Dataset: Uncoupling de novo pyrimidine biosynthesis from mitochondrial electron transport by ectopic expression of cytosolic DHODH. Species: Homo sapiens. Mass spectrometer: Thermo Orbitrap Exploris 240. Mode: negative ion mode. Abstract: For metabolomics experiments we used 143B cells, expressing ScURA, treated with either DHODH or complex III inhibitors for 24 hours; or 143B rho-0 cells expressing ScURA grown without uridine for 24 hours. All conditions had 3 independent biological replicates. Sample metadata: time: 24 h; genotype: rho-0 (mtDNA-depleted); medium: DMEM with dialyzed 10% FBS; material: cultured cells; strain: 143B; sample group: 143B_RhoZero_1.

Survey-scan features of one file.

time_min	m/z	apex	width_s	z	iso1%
5.16	378.115	2.8e5	11	-	-
5.18	414.170	2.7e5	19	-	-
5.19	265.057	2.3e5	14	-	-
5.19	76.970	1.4e5	7	-	-
5.21	242.003	4.4e5	11	-	-
5.21	174.957	1.6e5	8	-	-
5.22	71.014	2.3e5	13	-	-
5.24	255.237	2.0e5	10	-	-
5.26	237.134	1.2e5	6	-	-
5.27	171.066	5.8e5	28	-	-
5.27	115.077	1.1e5	5	-	-
5.29	60.009	2.5e5	12	-	-
5.30	205.160	1.5e5	8	-	-
5.37	61.000	5.9e5	7	-	-
5.37	162.982	1.2e5	9	-	-
5.37	122.968	1.2e5	15	-	-
5.37	168.050	1.2e5	4	-	-
5.40	60.999	5.5e5	5	-	-
5.40	213.186	1.5e5	11	-	-
5.40	76.970	1.2e5	8	-	-
5.40	820.570	1.1e5	13	-	-
5.41	60.986	5.4e5	5	-	-
5.41	100.986	2.5e5	11	-	-
5.41	166.994	1.5e5	24	-	-
5.46	206.047	3.2e5	22	-	-
5.46	169.098	2.3e5	37	-	-
5.48	60.986	6.9e5	7	-	-
5.48	60.999	5.5e5	8	-	-
5.48	226.864	4.0e5	4	-	-
5.49	85.030	2.3e5	34	-	-
5.49	167.058	2.1e5	19	-	-
5.49	157.087	1.6e5	7	-	-
5.49	281.161	1.1e5	5	-	-
5.51	163.062	3.4e5	24	-	-
5.51	146.966	2.8e5	23	-	-
5.52	124.122	1.2e6	6	1	18
5.52	205.160	1.6e5	16	-	-
5.52	312.011	1.4e5	17	-	-
5.52	71.014	1.2e5	8	-	-
5.54	170.997	2.0e5	32	-	-
5.54	325.184	1.3e5	8	-	-
5.55	172.958	2.1e5	21	-	-
5.55	102.064	1.3e5	7	-	-
5.58	235.121	2.2e5	30	-	-
5.60	185.118	2.0e5	24	-	-
5.60	162.960	1.2e5	14	-	-
5.63	122.968	2.2e5	10	-	-
5.63	130.087	1.6e5	6	-	-
5.63	76.970	1.6e5	44	-	-
5.63	185.112	1.0e5	7	-	-
5.66	114.020	1.8e5	21	-	-
5.66	115.076	1.7e5	16	-	-
5.66	641.090	1.1e5	9	-	-
5.68	80.965	4.5e5	16	-	-
5.68	115.004	1.6e5	21	-	-
5.69	78.919	6.6e5	21	-	-
5.69	80.917	6.4e5	20	-	-
5.69	61.000	5.1e5	5	-	-
5.69	143.071	2.0e5	47	-	-
5.69	102.056	2.0e5	13	-	-
5.72	142.917	2.4e5	16	-	-
5.72	185.155	1.1e5	7	-	-
5.74	167.058	1.7e5	10	-	-
5.76	61.000	5.7e5	9	-	-
5.76	60.968	1.8e5	30	-	-
5.76	187.098	1.1e5	10	-	-
5.77	60.986	5.8e5	4	-	-
5.80	89.043	1.7e5	26	-	-
5.82	235.121	1.9e5	7	-	-
5.82	131.071	1.4e5	7	-	-
5.83	237.134	1.3e5	5	-	-
5.83	64.001	1.2e5	5	-	-
5.85	224.013	1.8e5	6	-	-
5.85	166.994	1.5e5	18	-	-
5.86	151.061	2.0e5	7	-	-
5.86	165.041	1.9e5	57	-	-
5.86	115.076	1.6e5	9	-	-
5.86	252.884	1.2e5	6	-	-
5.89	74.962	1.8e5	7	-	-
5.89	185.155	1.3e5	11	-	-
5.89	103.999	1.1e5	6	-	-
5.91	73.030	4.8e5	32	-	-
5.93	119.947	1.6e5	13	-	-
5.93	283.259	1.5e5	20	-	-
5.94	189.035	1.9e5	7	-	-
5.94	281.161	1.6e5	18	-	-
5.94	197.808	1.5e5	6	-	-
5.97	187.038	4.9e5	10	-	-
5.97	256.059	2.1e5	23	-	-
5.97	224.166	1.9e5	5	-	-
5.97	115.004	1.7e5	8	-	-
5.99	304.016	3.5e5	24	-	-
5.99	61.000	2.9e5	13	-	-
5.99	143.108	1.4e5	17	-	-
6.02	376.118	3.3e5	6	-	-
6.02	61.004	1.9e5	19	-	-
6.02	325.184	1.6e5	16	-	-
6.03	60.987	7.2e5	7	-	-
6.03	170.997	2.4e5	16	-	-
6.03	259.130	2.2e5	11	-	-
6.05	187.098	1.9e5	8	-	-
6.06	273.101	2.7e5	16	-	-
6.06	329.153	1.9e5	20	-	-
6.08	208.935	1.1e6	24	-	-
6.08	293.176	3.7e5	16	-	-
6.08	332.916	1.5e5	10	-	-
6.08	242.104	1.2e5	13	-	-
6.10	314.906	1.6e5	14	-	-
6.11	164.840	7.2e5	4	-	-
6.11	328.169	6.3e5	16	1	23
6.11	188.093	5.1e5	9	-	-
6.11	210.932	3.9e5	18	-	-
6.11	573.115	3.3e5	7	-	-
6.11	330.919	3.3e5	14	-	-
6.11	174.947	2.9e5	15	-	-
6.11	187.109	2.5e5	10	-	-
6.11	268.801	1.8e5	14	-	-
6.11	318.061	1.7e5	6	-	-
6.11	224.166	1.7e5	7	-	-
6.11	276.932	1.3e5	7	-	-
6.11	211.931	8.8e4	7	-	-
6.13	312.908	3.1e5	10	-	-
6.13	361.974	3.0e5	7	-	-
6.13	226.864	2.9e5	12	-	-
6.13	209.934	1.5e5	7	-	-
6.13	288.909	1.3e5	9	-	-
6.14	362.102	3.6e5	11	-	-
6.14	363.971	2.1e5	20	-	-
6.14	232.925	1.7e5	7	-	-
6.14	269.249	1.1e5	20	-	-
6.14	235.121	7.8e4	7	-	-
6.16	144.866	2.4e5	20	-	-
6.16	134.943	2.4e5	16	-	-
6.16	115.076	1.4e5	24	-	-
6.17	286.912	3.6e5	14	-	-
6.17	451.110	2.4e5	7	-	-
6.17	200.806	1.8e5	14	-	-
6.17	246.053	1.0e5	7	-	-
6.19	164.840	7.8e5	12	-	-
6.19	132.946	5.8e5	20	-	-
6.19	196.065	5.4e5	10	-	-
6.19	188.093	4.1e5	14	-	-
6.19	306.077	3.7e5	20	-	-
6.19	377.085	2.6e5	17	-	-
6.19	198.954	1.8e5	23	-	-
6.19	74.025	1.7e5	35	-	-
6.19	116.035	9.7e4	8	-	-
6.20	112.986	1.0e6	9	-	-
6.20	169.098	6.4e5	18	-	-
6.20	238.025	5.4e5	12	-	-
6.20	218.040	4.5e5	6	-	-
6.20	240.022	2.7e5	7	-	-
6.20	306.013	2.1e5	27	-	-
6.20	297.981	1.8e5	12	-	-
6.20	379.082	1.6e5	6	-	-
6.20	252.942	1.5e5	11	-	-
6.20	131.071	1.3e5	16	-	-
6.20	164.039	1.1e5	4	-	-
6.22	449.113	3.6e5	10	-	-
6.22	119.050	1.9e5	17	-	-
6.22	175.072	1.6e5	17	-	-
6.24	196.065	6.1e5	8	-	-
6.24	295.984	2.2e5	13	-	-
6.24	178.054	1.9e5	28	-	-
6.24	253.999	1.6e5	5	-	-
6.24	102.056	1.4e5	19	-	-
6.25	383.122	2.4e5	10	-	-
6.25	311.169	1.3e5	8	-	-
6.27	78.959	2.3e5	26	-	-
6.27	217.037	1.6e5	8	-	-
6.27	143.035	1.4e5	8	-	-
6.27	103.999	8.6e4	8	-	-
6.28	216.043	1.1e6	15	1	13
6.28	359.074	3.0e5	11	-	-
6.28	96.922	2.9e5	18	-	-
6.28	156.043	2.0e5	7	-	-
6.28	283.030	1.7e5	17	-	-
6.28	271.228	1.1e5	12	-	-
6.28	167.837	1.0e5	19	-	-
6.30	60.987	4.2e5	13	-	-
6.30	249.058	1.3e5	18	-	-
6.30	98.968	1.3e5	8	-	-
6.30	232.925	1.3e5	13	-	-
6.30	283.259	1.1e5	10	-	-
6.31	181.070	7.1e5	15	-	-
6.31	61.000	4.2e5	17	-	-
6.31	290.088	2.0e5	10	-	-
6.31	121.030	1.3e5	19	-	-
6.31	130.051	1.0e5	13	-	-
6.31	115.004	9.6e4	6	-	-
6.33	72.943	4.3e5	7	-	-
6.33	179.056	3.9e5	12	-	-
6.33	238.128	8.5e4	7	-	-
6.34	128.035	4.7e5	6	-	-
6.34	166.835	4.7e5	7	-	-
6.34	164.837	4.4e5	4	-	-
6.34	166.837	4.3e5	14	-	-
6.34	168.832	2.2e5	17	-	-
6.34	288.909	1.7e5	8	-	-
6.34	98.974	1.6e5	24	-	-
